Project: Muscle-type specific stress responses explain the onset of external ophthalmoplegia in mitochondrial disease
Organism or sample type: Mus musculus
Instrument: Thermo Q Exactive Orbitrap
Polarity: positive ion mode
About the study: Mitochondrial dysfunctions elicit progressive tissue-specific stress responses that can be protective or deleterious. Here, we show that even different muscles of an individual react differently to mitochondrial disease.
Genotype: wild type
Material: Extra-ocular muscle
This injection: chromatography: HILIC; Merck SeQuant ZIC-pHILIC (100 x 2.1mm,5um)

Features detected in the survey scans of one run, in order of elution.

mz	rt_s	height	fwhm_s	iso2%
64.016	797	2.0e6	55	-
139.123	799	4.2e5	31	-
106.972	799	2.3e5	33	-
148.097	800	3.7e5	55	-
250.051	800	1.5e5	23	-
260.197	802	4.5e5	15	-
205.155	802	2.6e5	18	-
306.861	803	1.2e5	18	-
74.094	803	1.0e5	27	-
356.076	805	4.3e5	12	-
284.879	805	1.6e5	18	-
378.057	805	1.1e5	11	-
270.885	807	9.4e4	14	-
104.071	808	1.4e6	40	-
142.939	808	6.6e5	12	-
164.921	808	6.3e5	14	-
183.965	808	2.3e5	12	-
262.888	808	2.3e5	11	-
204.913	808	1.5e5	15	-
284.870	808	1.4e5	12	-
76.076	808	9.8e4	33	-
137.984	809	1.5e5	39	-
262.897	809	1.4e5	17	-
215.016	812	2.3e5	24	-
297.057	813	1.2e5	32	-
61.040	814	5.3e5	46	-
118.082	814	1.1e5	24	-
464.081	815	2.5e5	13	-
87.092	818	9.9e4	32	-
139.123	819	4.1e5	38	-
236.998	819	2.1e5	31	-
424.102	820	1.2e5	12	-
221.149	821	1.7e5	15	-
262.907	824	1.8e5	30	-
240.925	830	1.0e5	32	-
109.076	832	1.6e5	43	-
104.071	837	1.3e6	5	-
104.107	837	9.1e5	6	-
309.165	839	3.8e5	40	-
117.066	839	2.2e5	45	-
144.927	840	2.5e5	64	-
308.091	841	3.6e5	21	-
175.144	843	9.3e5	15	-
598.068	844	1.1e5	12	-
61.040	846	4.9e5	8	-
90.091	850	5.0e5	41	-
301.152	850	1.8e5	15	-
131.118	851	1.7e5	26	-
58.065	853	5.2e5	11	-
278.881	853	1.2e5	50	-
59.061	856	1.3e6	9	-
61.040	856	5.2e5	12	-
104.096	857	1.0e5	5	-
118.090	859	1.4e5	21	-
118.082	859	1.3e5	25	-
59.061	860	1.2e6	9	-
60.081	860	9.0e5	9	-
104.096	860	1.7e5	9	-
104.078	860	1.6e5	7	-
104.118	863	2.3e5	13	-
100.112	863	1.6e5	129	-
103.994	863	9.7e4	25	-
83.060	864	1.9e6	5	-
139.123	864	4.6e5	89	-
104.135	864	2.4e5	9	-
104.097	864	1.9e5	13	-
58.065	865	1.0e6	13	-
60.081	865	9.8e5	5	-
104.103	866	1.3e6	13	-
105.104	866	5.0e5	5	-
78.956	867	2.8e5	45	-
59.073	867	2.6e5	21	-
94.930	869	3.1e5	31	-
136.022	870	5.0e5	206	-
74.099	870	9.5e4	13	-
83.060	871	2.0e6	5	-
139.018	871	1.3e6	114	-
196.878	871	5.0e5	29	-
160.901	871	5.0e5	28	-
148.097	871	4.9e5	50	-
157.097	871	4.5e5	33	-
250.051	871	4.5e5	48	-
158.922	871	3.8e5	63	-
176.875	871	3.8e5	20	-
174.896	871	3.6e5	40	-
180.904	871	2.9e5	54	-
212.852	871	2.4e5	29	-
212.212	871	2.2e5	48	-
104.079	871	2.0e5	13	-
158.129	871	1.5e5	13	-
294.855	871	1.3e5	39	-
247.140	871	1.2e5	13	-
234.834	871	9.5e4	22	-
59.061	872	1.2e6	13	-
104.110	872	9.9e5	13	-
228.232	872	1.2e5	12	-
79.990	872	1.0e5	47	-
61.040	875	6.1e5	32	-
204.147	876	1.2e5	13	-
58.065	880	7.6e5	24	-
344.059	880	9.6e4	13	-
104.071	882	1.9e6	47	-
83.060	882	1.9e6	32	-
59.061	882	1.2e6	15	-
322.077	882	5.8e5	12	-
100.076	882	3.2e5	117	-
304.066	883	9.6e4	9	-
59.073	884	1.8e5	51	-
360.032	885	1.1e5	12	-
118.082	885	1.1e5	6	-
298.187	890	1.7e5	24	-
62.060	893	1.1e6	6	-
347.229	893	2.8e5	21	-
59.061	895	1.1e6	13	-
136.022	898	4.1e5	19	-
58.065	901	4.8e5	26	-
191.139	902	7.9e5	17	-
231.968	902	1.6e5	19	-
204.134	904	1.4e5	18	-
116.071	905	1.3e6	21	-
70.065	905	3.6e5	24	-
83.060	906	1.5e6	13	-
115.087	906	4.9e5	21	-
171.053	906	1.0e5	17	-
59.061	908	1.1e6	30	-
177.087	909	3.3e5	18	-
174.124	910	9.2e5	14	-
179.128	910	6.8e5	5	-
218.150	910	6.1e5	18	-
61.040	910	5.5e5	8	-
144.048	910	1.0e5	44	-
82.053	912	3.5e5	23	-
357.249	914	1.0e6	18	-
369.250	914	1.3e5	18	-
265.112	915	6.1e5	46	-
61.040	916	5.2e5	6	-
148.097	916	3.8e5	37	-
81.045	916	1.9e5	108	-
63.064	917	2.4e5	25	-
62.062	918	1.2e5	9	-
104.071	922	1.5e6	7	-
118.083	922	1.3e5	12	-
139.018	923	1.1e6	11	-
76.076	923	6.1e5	28	-
134.118	923	1.1e5	28	-
104.071	925	1.7e6	6	-
83.060	925	1.4e6	13	-
61.040	925	5.9e5	19	-
105.111	927	4.6e5	8	-
161.128	928	8.6e5	6	-
106.086	928	2.9e5	190	-
74.099	928	1.4e5	30	-
325.160	930	2.3e5	15	-
316.961	930	1.0e5	33	-
180.105	931	1.3e5	42	-
144.102	934	1.5e5	19	-
82.053	935	2.9e5	64	-
161.128	938	1.5e6	18	-
104.071	938	1.4e6	43	-
61.040	943	5.0e5	7	-
189.135	947	9.2e5	20	-
139.123	950	4.6e5	13	-
218.984	952	5.6e5	87	-
176.961	952	1.4e5	69	-
232.129	952	1.3e5	15	-
124.041	952	1.3e5	97	-
61.040	953	5.7e5	32	-
143.118	953	2.0e5	18	-
103.087	955	1.3e5	26	-
300.983	956	1.1e5	59	-
62.060	959	5.8e5	14	-
164.128	959	3.1e5	32	-
260.011	959	1.3e5	89	-
74.098	962	9.9e4	18	-
59.061	969	1.0e6	11	-
58.065	969	2.0e5	8	-
232.166	972	1.4e5	15	-
84.081	974	1.1e6	7	-
212.087	974	1.2e5	20	-
283.036	974	1.1e5	31	-
147.106	975	2.4e5	12	-
147.120	975	1.5e5	11	-
214.099	977	1.5e5	30	-
212.084	977	1.3e5	30	-
358.200	978	1.3e6	15	4
247.184	978	1.3e6	17	-
59.061	978	1.1e6	21	-
147.107	978	3.0e5	17	-
315.188	978	2.6e5	18	-
58.065	978	2.4e5	25	-
267.113	978	2.3e5	25	-
147.104	978	1.1e5	17	-
203.223	978	1.1e5	21	-
84.081	979	1.6e6	13	-
74.060	979	3.0e5	34	-
267.059	979	1.8e5	31	-
104.071	980	1.5e6	15	-
429.142	980	1.4e5	19	-
123.040	981	1.1e6	173	-
293.218	981	8.8e5	13	-
169.095	981	8.4e5	21	-
164.067	981	5.6e5	454	-
129.102	981	5.4e5	17	-
139.123	981	4.8e5	38	-
136.022	981	4.7e5	31	-
185.069	981	4.4e5	20	-
128.071	981	3.8e5	20	-
257.153	981	3.3e5	111	-
148.110	981	2.8e5	17	-
226.086	981	2.5e5	23	-
250.051	981	2.4e5	30	-
251.135	981	2.0e5	25	14
210.109	981	1.9e5	21	-
195.088	981	1.7e5	36	-
123.594	981	1.7e5	5	-
247.178	981	1.2e5	14	-
196.080	981	1.2e5	28	-
99.092	981	1.0e5	20	-
186.196	981	9.6e4	162	-
340.190	981	9.4e4	17	-
147.119	982	3.0e5	15	-
331.165	982	2.0e5	17	-
324.063	982	1.6e5	30	-
213.094	982	1.1e5	26	-
413.164	984	1.2e5	20	-
212.107	987	1.1e5	9	-
148.116	988	1.1e6	8	-
95.060	990	2.7e5	15	-
118.082	990	1.1e5	11	-
139.018	991	1.3e6	70	-
124.041	991	1.4e5	27	-
83.060	993	1.3e6	11	-
113.090	993	4.6e5	14	-
104.071	994	1.7e6	12	-
59.061	994	1.0e6	23	-
136.022	994	4.5e5	18	-
69.045	994	3.3e5	322	-
100.076	994	2.6e5	43	-
139.018	1003	1.1e6	7	-
114.066	1005	2.2e6	9	-
139.123	1010	4.3e5	17	-
104.071	1011	1.3e6	17	-
83.060	1011	1.0e6	24	-
118.082	1011	1.3e5	35	-
74.094	1011	9.7e4	22	-
61.040	1012	6.1e5	7	-
175.107	1012	1.3e5	24	-
175.095	1013	9.7e4	26	-
136.022	1014	4.9e5	6	-
70.065	1014	3.2e5	5	-
58.065	1014	2.2e5	9	-
390.187	1016	1.1e5	24	-
175.104	1017	1.4e5	20	-
60.056	1017	1.2e5	8	-
59.061	1018	1.0e6	15	-
127.098	1018	3.7e5	20	-
137.046	1018	2.3e5	197	-
123.040	1019	9.8e5	19	-
70.065	1019	4.2e5	12	-
238.115	1019	3.9e5	21	15
177.123	1019	3.0e5	19	-
220.112	1019	2.2e5	18	-
59.073	1019	1.4e5	64	-
295.119	1019	1.3e5	22	-
254.092	1020	3.8e5	21	-
175.142	1020	1.2e5	14	-
295.078	1020	1.0e5	22	-
349.230	1021	4.5e5	15	-
197.101	1021	4.2e5	21	-
188.139	1021	2.2e5	22	-
58.065	1021	2.1e5	6	-
352.069	1021	1.8e5	25	-
62.060	1021	1.4e5	74	-
113.084	1021	1.2e5	61	-
371.212	1021	1.0e5	14	-
368.196	1021	1.0e5	14	-
157.108	1021	9.9e4	15	-
393.041	1021	9.6e4	18	-
158.092	1023	2.1e6	19	-
176.116	1023	1.2e6	20	-
386.206	1023	6.5e5	15	-
139.123	1023	5.2e5	24	-
213.075	1023	3.0e5	20	-
144.982	1023	1.7e5	152	-
336.091	1023	1.2e5	22	-
61.040	1024	6.5e5	12	-
235.098	1024	1.1e5	21	-
371.200	1024	1.0e5	14	-
148.097	1025	4.1e5	174	-
295.065	1025	1.2e5	16	-
175.058	1026	1.3e5	13	-
60.056	1026	1.2e5	16	-
175.183	1026	9.8e4	21	-
130.097	1027	7.0e5	24	-
145.108	1027	1.4e5	19	-
83.060	1029	1.1e6	14	-
123.040	1029	1.0e6	16	-
136.022	1029	5.6e5	19	-
100.112	1029	1.1e5	85	-
139.018	1030	1.4e6	79	-
82.053	1030	2.6e5	90	-
74.098	1030	2.1e5	4	-
175.132	1030	1.0e5	6	-
58.065	1031	2.2e5	8	-
104.071	1033	1.6e6	35	-
59.061	1033	1.1e6	28	-
61.040	1033	7.0e5	8	-
113.090	1033	6.8e5	29	-
95.060	1033	6.1e5	77	-
136.022	1037	4.7e5	23	-
61.040	1039	5.6e5	6	-
74.098	1039	2.7e5	7	-
118.082	1039	1.4e5	27	-
118.090	1039	1.4e5	15	-
74.094	1039	1.2e5	15	-
316.961	1042	1.1e5	157	-
83.060	1043	8.9e5	9	-
125.038	1044	1.7e5	391	-
244.033	1045	9.8e4	197	-
319.150	1046	2.2e5	26	-
132.077	1049	4.2e5	5	-
58.065	1049	1.7e5	18	-
300.983	1051	1.2e5	180	-
114.066	1056	1.9e6	6	-
189.135	1061	2.0e5	24	-
83.060	1065	1.0e6	31	-
103.087	1065	3.2e5	34	-
58.065	1065	1.8e5	5	-
104.071	1066	1.7e6	25	-
59.061	1066	9.5e5	6	-
136.022	1066	4.8e5	15	-
139.123	1066	4.8e5	19	-
143.040	1066	3.6e5	105	-
118.082	1066	1.3e5	38	-
114.066	1070	1.9e6	19	-
59.061	1071	9.3e5	9	-
58.065	1072	1.6e5	7	-
143.040	1078	3.3e5	8	-
217.951	1078	1.0e5	199	-
136.022	1080	4.5e5	10	-
83.060	1081	8.2e5	30	-
132.077	1090	4.8e5	5	-
58.065	1090	1.6e5	10	-
118.082	1090	9.8e4	17	-
136.022	1091	4.9e5	14	-
139.123	1091	4.3e5	21	-
136.022	1099	4.6e5	5	-
138.074	1099	3.2e5	19	-
95.060	1099	2.4e5	46	-
58.065	1099	1.8e5	12	-
139.123	1100	4.0e5	5	-
153.113	1100	1.0e5	49	-
139.018	1105	1.3e6	25	-
118.083	1105	1.0e5	27	-
114.066	1106	2.0e6	31	-
221.113	1106	1.5e6	23	2
123.040	1106	1.1e6	64	-
203.007	1106	7.4e5	236	-
97.991	1106	6.8e5	286	-
139.123	1106	4.8e5	11	-
203.103	1106	2.3e5	27	-
255.097	1106	2.0e5	45	-
166.046	1106	2.0e5	368	-
136.022	1107	4.8e5	8	-
83.060	1112	5.8e5	6	-
139.018	1114	1.2e6	6	-
260.011	1115	1.9e5	201	-
114.066	1121	1.7e6	6	-
104.071	1121	1.3e6	13	-
139.018	1121	1.2e6	6	-
83.060	1121	6.4e5	10	-
136.022	1122	4.7e5	14	-
58.065	1122	1.9e5	17	-
118.082	1125	1.2e5	56	-
212.084	1125	9.4e4	57	-
104.071	1126	1.2e6	11	-
139.018	1126	1.2e6	11	-
83.060	1126	5.7e5	14	-
118.083	1126	1.1e5	10	-
136.022	1141	7.8e5	31	-
61.040	1141	7.1e5	112	-
102.091	1141	4.9e5	19	-
139.018	1145	1.4e6	17	-
95.060	1146	1.3e5	52	-
118.082	1146	9.4e4	11	-
231.116	1147	1.4e5	185	-
58.065	1149	1.9e5	25	-
276.975	1149	1.2e5	225	-
199.990	1150	1.5e5	174	-
215.093	1150	1.2e5	138	-
59.061	1152	8.3e5	50	-
83.060	1152	5.3e5	20	-
102.091	1152	5.0e5	73	-
143.040	1153	4.5e5	74	-
214.090	1155	1.6e6	185	-
218.984	1155	9.0e5	230	-
97.991	1155	8.0e5	70	-
139.123	1155	4.4e5	50	-
182.024	1155	2.1e5	451	-
176.961	1155	1.8e5	130	-
